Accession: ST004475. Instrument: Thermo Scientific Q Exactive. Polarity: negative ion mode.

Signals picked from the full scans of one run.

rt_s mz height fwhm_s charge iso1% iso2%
162 119.947 3.4e5 20 - - -
162 121.944 1.2e5 15 - - -
162 187.861 8.7e4 16 - - -
162 242.042 4.9e4 20 - - -
162 144.992 3.8e4 62 - - -
162 220.032 3.7e4 8 - - -
162 83.050 3.4e4 11 - - -
163 141.070 2.8e5 6 - - -
163 193.013 5.2e4 10 - - -
163 127.997 6.9e4 23 - - -
163 114.031 5.8e4 10 - - -
164 239.987 6.5e4 10 - - -
164 189.858 6.1e4 18 - - -
164 225.062 3.2e4 8 - - -
164 76.012 3.1e4 25 - - -
165 116.044 6.7e4 84 - - -
165 80.965 4.9e4 8 - - -
165 141.868 3.4e4 16 - - -
165 173.118 3.4e4 32 - - -
166 234.976 8.1e4 30 - - -
166 222.937 4.3e4 15 - - -
166 176.002 3.8e4 7 - - -
166 187.107 3.1e4 24 - - -
167 187.042 4.6e4 6 - - -
167 584.206 3.8e4 9 - - -
167 171.027 3.6e4 12 - - -
167 127.001 2.3e5 26 - - -
167 162.042 6.8e4 8 - - -
167 199.134 5.4e4 113 - - -
168 92.034 3.1e5 12 - - -
168 164.004 6.9e4 11 - - -
168 182.921 4.0e4 5 - - -
169 115.021 8.2e4 11 - - -
169 190.044 4.4e4 11 - - -
169 133.031 7.4e4 11 - - -
170 157.077 3.6e4 17 - - -
170 165.067 3.1e4 23 - - -
170 88.998 9.2e4 10 - - -
170 89.052 8.8e4 11 - - -
171 113.989 3.4e4 29 - - -
172 155.874 3.0e5 21 - - -
172 140.963 2.8e5 10 - - -
172 165.038 1.7e5 17 - - -
172 169.087 1.2e5 184 - - -
172 143.991 9.9e4 14 - - -
172 219.077 9.6e4 16 - - -
172 103.025 5.0e4 17 - - -
172 158.989 4.9e4 27 - - -
172 232.975 4.8e4 24 - - -
172 132.819 3.1e4 22 - - -
172 223.020 3.6e5 21 - - -
172 199.097 1.6e5 186 - - -
172 160.935 1.4e5 16 - - -
172 164.140 8.3e4 4 - - -
172 218.208 8.1e4 4 - - -
172 159.869 4.3e4 19 - - -
172 221.800 3.4e4 11 - - -
172 263.012 3.1e4 10 - - -
173 180.923 1.9e5 17 - - -
173 181.009 6.3e4 15 - - -
173 159.939 4.4e4 18 - - -
173 137.991 3.7e4 17 - - -
173 158.072 3.3e4 19 - - -
173 182.922 6.6e4 14 - - -
173 157.871 6.4e4 19 - - -
173 299.006 5.1e4 19 - - -
173 219.101 4.6e4 12 - - -
173 96.962 3.7e4 11 - - -
173 139.020 3.6e4 69 - - -
174 138.860 1.1e5 26 - - -
174 164.042 7.8e4 18 - - -
174 168.013 5.2e4 10 - - -
174 437.214 4.8e4 7 - - -
174 98.949 3.3e4 9 - - -
175 246.075 3.0e5 11 1 11 -
175 142.998 2.0e5 4 - - -
175 179.038 1.6e5 14 - - -
175 138.988 1.4e5 17 - - -
175 157.872 1.2e5 19 - - -
175 185.118 1.0e5 184 - - -
175 158.939 9.9e4 20 - - -
175 300.106 9.1e4 7 - - -
175 203.023 7.2e4 27 - - -
175 246.981 6.7e4 15 - - -
175 305.023 5.3e4 16 - - -
175 222.030 5.2e4 14 - - -
175 307.095 5.0e4 11 - - -
175 328.078 3.5e4 11 - - -
175 171.103 2.5e5 195 - - -
175 146.082 2.1e5 12 - - -
175 164.004 1.4e5 8 - - -
175 183.102 1.0e5 185 - - -
175 243.103 8.5e4 9 - - -
175 174.992 7.5e4 28 - - -
176 151.026 2.7e5 7 - - -
176 175.025 2.1e5 12 - - -
176 283.972 5.1e4 5 - - -
176 130.059 5.0e4 41 - - -
176 120.038 4.8e4 12 - - -
176 204.970 4.7e4 14 - - -
